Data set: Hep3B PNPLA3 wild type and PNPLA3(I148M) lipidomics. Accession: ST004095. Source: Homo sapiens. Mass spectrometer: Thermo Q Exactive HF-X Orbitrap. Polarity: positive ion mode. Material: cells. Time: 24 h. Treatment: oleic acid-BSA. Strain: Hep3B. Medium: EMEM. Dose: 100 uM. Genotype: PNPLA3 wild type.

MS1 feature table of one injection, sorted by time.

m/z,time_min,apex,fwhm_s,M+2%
769.5907,14.13,7.1e5,26,-
846.5998,14.14,6.5e6,7,-
691.5268,14.14,2.3e6,9,14
640.5623,14.14,9.8e5,6,-
369.3513,14.14,8.8e5,7,-
618.5815,14.14,8.1e5,6,-
733.5161,14.14,5.8e5,5,-
712.5869,14.16,1.6e6,7,24
717.5424,14.16,1.4e6,7,-
707.4965,14.16,1.3e6,10,23
910.6355,14.16,9.6e5,7,29
719.6493,14.16,6.1e5,68,-
686.5735,14.17,2.0e6,10,18
633.5806,14.17,8.3e5,6,-
868.1994,14.17,7.6e5,6,37
866.2006,14.17,6.2e5,12,-
792.5504,14.19,2.6e6,8,-
629.5497,14.19,2.2e6,8,-
888.6463,14.19,2.0e6,14,-
1353.8610,14.19,7.6e5,7,32
768.5877,14.20,1.3e6,27,-
1120.7704,14.22,1.1e6,7,27
636.6018,14.22,8.0e5,5,-
614.5476,14.23,3.8e6,5,-
890.6621,14.23,1.9e6,13,-
796.6204,14.25,5.5e6,13,15
592.5656,14.25,3.8e6,6,13
574.5551,14.25,3.8e6,7,10
848.6114,14.25,1.6e6,15,-
665.5115,14.25,1.0e6,6,-
860.6139,14.25,8.1e5,14,-
1153.8006,14.25,5.3e5,4,-
807.6342,14.26,3.2e6,10,-
636.5553,14.26,2.8e6,13,-
822.6363,14.26,1.9e6,15,-
660.5559,14.26,1.5e6,6,-
1229.0620,14.26,6.8e5,5,-
946.5709,14.28,7.8e5,9,-
610.5394,14.29,6.2e6,6,-
1398.1482,14.29,2.8e6,6,43
626.5136,14.29,2.4e6,5,-
1198.0896,14.29,1.9e6,5,38
299.2577,14.29,1.8e6,6,-
878.5856,14.29,1.2e6,11,-
849.6173,14.29,9.9e5,10,-
605.5834,14.31,5.5e6,6,-
781.6195,14.31,3.4e6,10,-
667.5266,14.31,2.7e6,6,-
570.5471,14.31,1.9e6,6,-
346.3330,14.31,1.6e6,6,-
789.5504,14.31,1.5e6,5,-
603.4949,14.31,1.3e6,6,-
862.6292,14.31,1.1e6,16,-
1425.1666,14.31,9.6e5,4,-
823.6398,14.31,7.8e5,17,-
844.5810,14.31,7.8e5,6,-
1611.2115,14.31,7.7e5,8,-
363.2887,14.31,6.8e5,7,-
662.5713,14.32,6.5e6,7,-
826.5716,14.32,4.6e6,11,20
820.5846,14.32,3.1e6,7,-
938.6757,14.32,1.3e6,5,-
683.5004,14.32,1.0e6,7,-
681.5824,14.32,9.4e5,9,-
1391.1017,14.32,8.5e5,10,-
778.6142,14.32,5.6e5,5,-
756.6351,14.34,2.1e6,7,-
1550.2062,14.34,1.4e6,15,67
1455.1339,14.34,7.8e5,5,-
789.0209,14.34,7.7e5,11,-
799.6032,14.34,6.9e5,10,-
579.5341,14.35,1.3e6,5,-
645.5445,14.35,1.2e6,7,-
800.5551,14.35,1.0e6,14,-
763.6379,14.37,1.0e6,5,-
598.5400,14.37,9.3e5,6,-
768.7957,14.37,8.3e5,10,-
1598.2028,14.37,7.8e5,8,-
904.6017,14.37,7.7e5,7,-
734.6031,14.37,7.5e5,11,-
738.6217,14.37,5.8e5,5,-
1602.2408,14.38,3.3e6,19,55
1586.2085,14.38,2.4e6,9,78
1628.2544,14.38,1.4e6,12,-
858.6683,14.38,1.3e6,29,-
891.6370,14.38,8.9e5,6,-
758.6051,14.38,7.2e5,20,-
1417.1178,14.38,6.5e5,7,-
810.6818,14.38,6.0e5,6,-
203.9053,14.38,5.8e5,5,-
788.7007,14.40,5.1e6,23,-
794.5663,14.40,4.8e6,8,-
789.6535,14.40,3.8e6,5,-
631.5649,14.41,7.4e6,8,-
833.6505,14.41,5.5e6,26,17
789.6856,14.41,3.1e6,20,-
852.5875,14.41,2.9e6,14,-
788.7254,14.41,1.9e6,20,-
821.4740,14.41,1.9e6,11,-
1544.1582,14.41,1.5e6,7,71
629.5084,14.41,7.1e5,4,-
815.0606,14.41,6.9e5,9,-
200.3644,14.41,5.5e5,16,-
782.1763,14.42,2.5e6,22,-
795.1337,14.42,2.3e6,21,-
807.8706,14.42,1.6e6,11,-
890.6358,14.42,1.5e6,6,-
1094.7542,14.42,9.2e5,5,-
203.6593,14.42,8.4e5,16,-
1630.2594,14.42,8.3e5,6,-
203.6541,14.42,7.9e5,19,-
756.4784,14.42,7.3e5,10,-
818.4723,14.42,6.6e5,7,-
1560.1932,14.44,6.0e6,11,48
1518.1451,14.44,4.2e6,6,46
1576.2243,14.44,3.9e6,21,-
746.6310,14.44,2.2e6,7,-
788.7493,14.44,1.3e6,10,-
1584.1834,14.44,7.6e5,6,-
818.5898,14.46,4.1e6,24,-
624.5549,14.46,2.3e6,6,-
815.5450,14.46,1.5e6,11,-
791.6668,14.46,8.1e5,10,-
808.6658,14.47,3.6e6,7,-
789.5330,14.47,2.2e6,28,-
1508.1610,14.47,1.5e6,12,93
830.6469,14.47,1.2e6,4,-
1582.1759,14.47,1.0e6,12,-
740.6377,14.47,9.0e5,10,-
830.5208,14.47,8.1e5,8,-
752.5736,14.48,1.4e6,8,-
783.1703,14.48,1.2e6,25,-
784.5211,14.48,7.5e5,5,-
844.6063,14.50,4.9e6,24,-
214.4210,14.50,2.0e6,19,-
1556.1606,14.50,1.6e6,8,-
1568.1658,14.50,1.6e6,6,59
789.5498,14.50,1.4e6,9,-
1514.1134,14.50,1.0e6,7,-
936.6535,14.50,7.9e5,6,-
302.7912,14.50,7.2e5,23,-
778.5756,14.51,1.5e6,7,-
788.2069,14.51,9.6e5,12,-
1337.8660,14.53,5.0e6,7,40
1354.8914,14.53,2.9e6,6,45
789.7038,14.53,2.4e6,26,-
1359.8464,14.53,2.3e6,6,34
789.7286,14.53,1.1e6,12,-
659.5965,14.53,1.0e6,10,-
800.1072,14.53,8.9e5,14,-
1610.2075,14.54,1.4e6,6,35
681.5807,14.54,1.0e6,6,-
633.5771,14.54,8.9e5,17,-
758.2216,14.54,5.9e5,32,-
1150.7819,14.56,6.0e6,6,24
824.1068,14.56,8.9e5,12,-
904.6015,14.56,7.8e5,11,-
854.5908,14.56,6.5e5,11,-
828.5745,14.57,9.8e5,12,-
826.6296,14.57,9.5e5,19,-
789.0246,14.57,7.3e5,12,-
892.6049,14.57,7.3e5,10,-
838.2358,14.57,6.5e5,8,-
813.1164,14.57,6.0e5,8,-
832.6536,14.59,2.6e6,21,-
783.5712,14.59,1.0e6,32,-
788.7747,14.59,9.8e5,6,-
859.6708,14.59,6.8e5,15,-
1204.9016,14.59,6.1e5,5,-
1624.2186,14.59,5.8e5,7,-
848.6157,14.60,3.1e6,8,31
878.5860,14.60,1.3e6,15,-
796.1473,14.60,1.2e6,28,-
946.5710,14.60,9.0e5,16,-
1599.2042,14.60,7.1e5,9,-
822.4854,14.60,5.7e5,5,-
736.5753,14.60,5.5e5,25,-
614.4835,14.62,2.1e6,310,-
872.5657,14.62,7.0e5,31,-
644.5961,14.62,6.6e5,5,-
703.6540,14.62,5.4e5,7,-
565.5661,14.65,6.6e6,20,9
837.2370,14.65,1.1e6,11,-
879.5879,14.65,9.1e5,12,-
811.0994,14.65,8.0e5,12,-
766.5729,14.65,6.9e5,4,-
804.6329,14.66,1.2e6,6,42
214.4238,14.66,9.0e5,8,-
859.2509,14.66,7.0e5,12,68
794.6224,14.66,6.7e5,13,-
662.5711,14.69,2.0e6,11,-
782.6529,14.69,1.5e6,7,22
790.5556,14.69,9.2e5,24,-
655.5647,14.69,8.6e5,9,-
807.6345,14.71,4.1e6,14,16
667.5270,14.71,1.0e6,12,-
1120.7704,14.71,7.0e5,7,-
683.5001,14.71,5.7e5,11,-
659.5124,14.71,5.6e5,33,-
609.6041,14.71,5.5e5,17,-
814.5613,14.72,8.5e5,11,-
894.6194,14.72,8.5e5,12,-
890.6625,14.72,8.0e5,16,-
1311.8500,14.74,2.3e6,7,30
1328.8773,14.74,1.3e6,6,31
540.4468,14.74,1.2e6,308,-
688.5868,14.75,6.3e6,7,15
693.5425,14.75,3.5e6,6,14
709.5171,14.75,1.7e6,8,-
712.5863,14.75,1.3e6,5,-
1333.8312,14.75,1.1e6,6,-
671.5608,14.75,1.0e6,7,-
339.2890,14.75,8.1e5,7,-
1251.8296,14.77,6.3e5,7,-
717.5457,14.77,5.6e5,5,-
658.5097,14.78,1.7e6,286,-
862.6286,14.78,6.9e5,19,-
512.4155,14.80,1.1e6,320,-
468.3894,14.80,7.8e5,283,-
580.5658,14.80,6.4e5,8,-
840.6465,14.81,6.0e6,25,18
988.7294,14.81,1.0e6,11,28
602.5478,14.81,7.1e5,6,-
568.5664,14.81,5.8e5,6,-
562.5559,14.83,7.7e5,8,-
686.5729,14.84,3.6e6,6,-
729.6607,14.84,2.2e6,24,-
691.5270,14.86,2.7e6,6,-
707.4982,14.86,1.7e6,7,-
341.3050,14.86,7.4e5,6,-
745.6559,14.87,4.6e6,24,-
723.6013,14.89,3.9e6,28,-
776.6157,14.89,2.1e6,23,15
584.4729,14.89,1.2e6,311,-
730.6605,14.89,9.5e5,20,-
708.6089,14.89,9.2e5,23,-
725.6867,14.89,7.1e5,33,-
725.6073,14.89,6.9e5,26,-
480.5137,14.89,5.5e5,9,-
739.5725,14.89,5.3e5,27,-
1027.9126,14.90,1.1e6,26,-
1175.8124,14.90,6.0e5,7,-
1005.8551,14.92,1.2e6,31,-
831.6940,14.92,1.2e6,15,17
654.5791,14.92,6.7e5,6,-
734.6050,14.92,5.3e5,28,-
1151.8136,14.93,5.8e6,6,26
1156.7691,14.93,3.9e6,8,26
724.6045,14.93,2.2e6,27,-
630.6178,14.93,1.9e6,7,15
707.6050,14.93,1.8e6,26,-
1116.7765,14.93,1.4e6,7,31
632.5978,14.93,6.1e5,7,-
614.5869,14.93,5.4e5,10,-
693.5427,14.95,6.5e6,6,14
709.5170,14.95,2.6e6,6,16
671.5607,14.95,1.4e6,6,-
868.6064,14.95,8.0e5,11,-
227.0702,14.98,1.3e6,319,-
415.3201,15.01,1.2e6,8,-
1416.1279,15.01,6.8e5,5,52
796.6647,15.01,6.4e5,7,-
735.5323,15.03,6.5e6,5,17
761.6508,15.03,3.7e6,17,-
697.5763,15.03,3.7e6,6,-
741.6136,15.03,2.2e6,5,-
556.4415,15.03,1.2e6,317,-
828.6916,15.03,1.1e6,5,-
679.5695,15.03,5.7e5,6,-
821.6506,15.04,1.7e6,9,-
1484.9187,15.04,1.4e6,7,41
794.5669,15.04,7.2e5,7,-
1314.0811,15.06,1.1e6,5,55
271.1513,15.06,7.7e5,27,-
1337.8666,15.08,1.1e6,7,54
1354.8944,15.08,6.1e5,6,-
804.5898,15.10,6.4e6,6,16
607.4695,15.10,1.7e6,6,-
822.6362,15.10,1.7e6,17,-
1160.0024,15.10,1.2e6,5,-
369.3513,15.10,8.2e5,47,-
1201.9926,15.10,7.6e5,5,-
829.6810,15.10,7.0e5,7,-
1186.0178,15.12,7.8e6,5,36
591.4955,15.12,6.4e6,6,9
1228.0066,15.12,1.5e6,6,40
848.6137,15.12,6.7e5,6,-
551.5030,15.13,5.1e6,5,10
1281.8401,15.13,4.1e6,6,32
1181.0625,15.13,3.4e6,6,33
1150.7847,15.13,1.1e6,6,55
680.4810,15.15,2.0e6,11,-
679.4812,15.15,1.5e6,7,-
604.6001,15.15,1.4e6,7,-
1090.7607,15.15,1.1e6,8,-
686.5025,15.15,6.0e5,12,-
834.6106,15.15,5.7e5,8,-
730.5731,15.15,5.6e5,4,-
1160.8029,15.15,5.6e5,6,-
595.5292,15.16,4.4e6,6,-
1125.7979,15.16,3.3e6,7,28
688.5864,15.16,3.0e6,6,15
1130.7533,15.16,1.8e6,6,24
214.4236,15.16,1.0e6,11,-
676.5869,15.16,7.0e5,8,-
1254.0226,15.18,1.1e6,7,-
367.3202,15.18,1.1e6,9,-
716.5518,15.18,7.7e5,178,-
339.2702,15.19,1.0e6,5,-
275.2772,15.19,6.1e5,48,-
633.8824,15.21,1.6e6,6,-
643.3108,15.21,1.4e6,6,-
341.1232,15.21,8.6e5,5,-
337.4694,15.21,7.9e5,5,-
703.6543,15.21,7.9e5,16,-
1301.0198,15.21,7.2e5,5,-
644.3283,15.21,6.5e5,4,-
663.4531,15.22,4.0e6,17,12
705.4966,15.22,2.1e6,8,-
628.4992,15.22,1.1e6,202,-
247.2417,15.22,9.6e5,7,-
723.5103,15.22,9.0e5,24,-
847.6394,15.22,7.6e5,16,-
302.3051,15.22,5.5e5,60,-
265.2523,15.24,3.0e6,8,-
600.4677,15.24,1.3e6,313,-
694.5975,15.24,1.0e6,9,-
770.6503,15.24,6.7e5,8,-
638.8619,15.24,6.0e5,6,-
704.5578,15.24,5.8e5,6,-
1283.1108,15.25,2.6e6,5,53
1280.0380,15.25,2.1e6,7,42
711.5133,15.25,1.2e6,9,-
688.5202,15.25,9.1e5,107,-
689.5209,15.25,8.2e5,10,-
972.7337,15.27,4.5e6,6,19
798.5997,15.27,4.1e6,7,-
724.5140,15.27,5.9e5,14,-
1288.0645,15.28,4.2e6,5,42
361.2733,15.28,3.2e6,5,-
627.5328,15.28,1.5e6,4,-
668.6167,15.28,1.5e6,52,-
287.2366,15.28,1.4e6,5,-
714.6023,15.28,1.3e6,6,-
269.2261,15.28,9.7e5,6,-
768.5525,15.28,5.7e5,8,-
683.5006,15.29,6.7e6,5,15
824.6150,15.29,4.1e6,6,16
730.5742,15.29,2.6e6,6,-
836.6156,15.29,1.6e6,7,-
828.6472,15.29,1.6e6,20,-
806.6059,15.29,8.9e5,10,-
311.2577,15.29,8.0e5,13,-
512.3004,15.29,5.9e5,22,-
890.6627,15.29,5.9e5,19,-
713.6552,15.29,5.4e5,52,-
826.6800,15.31,2.1e6,6,-
552.5711,15.31,2.0e6,6,-
825.6867,15.31,1.6e6,18,-
846.6374,15.31,1.4e6,19,-
463.4479,15.31,7.3e5,5,-
808.6678,15.31,5.5e5,5,-
776.6157,15.32,1.9e6,22,-
988.7288,15.32,6.8e5,5,-
829.6481,15.34,7.4e5,24,-
867.6664,15.34,6.5e5,31,-
671.5600,15.34,6.2e5,6,-
688.5870,15.36,2.7e6,6,16
693.5428,15.36,2.3e6,6,16
709.5172,15.36,1.1e6,6,-
822.5997,15.36,6.3e5,8,-
730.6811,15.37,5.3e5,6,-
1005.8564,15.39,1.2e6,26,-
1485.9515,15.39,6.9e5,7,38
587.5487,15.40,5.7e5,21,-
749.6063,15.42,9.3e5,6,-
744.6483,15.42,7.9e5,7,-
802.6318,15.43,5.0e6,29,-
685.5171,15.43,1.2e6,9,14
730.6613,15.43,8.6e5,24,-
664.5873,15.45,2.8e6,10,-
669.5426,15.46,3.4e6,10,11
780.5897,15.48,5.5e6,7,11
1134.7869,15.48,2.9e6,7,42
946.7186,15.48,1.8e6,7,20
1156.7690,15.48,6.5e5,7,47
1151.8125,15.48,6.4e5,7,53
602.5868,15.49,7.7e6,6,11
620.5973,15.49,7.4e6,6,10
1265.8458,15.49,2.6e6,6,33
664.6353,15.49,2.2e6,6,-
810.5989,15.49,2.0e6,18,-
866.6621,15.49,1.0e6,50,-
1325.8673,15.49,6.9e5,8,33
1282.8720,15.49,5.5e5,6,-
1287.8265,15.49,5.4e5,6,-
642.5792,15.51,7.8e6,6,9
772.6203,15.51,1.6e6,25,-
658.5532,15.51,7.8e5,6,-
656.5953,15.51,5.5e5,6,-
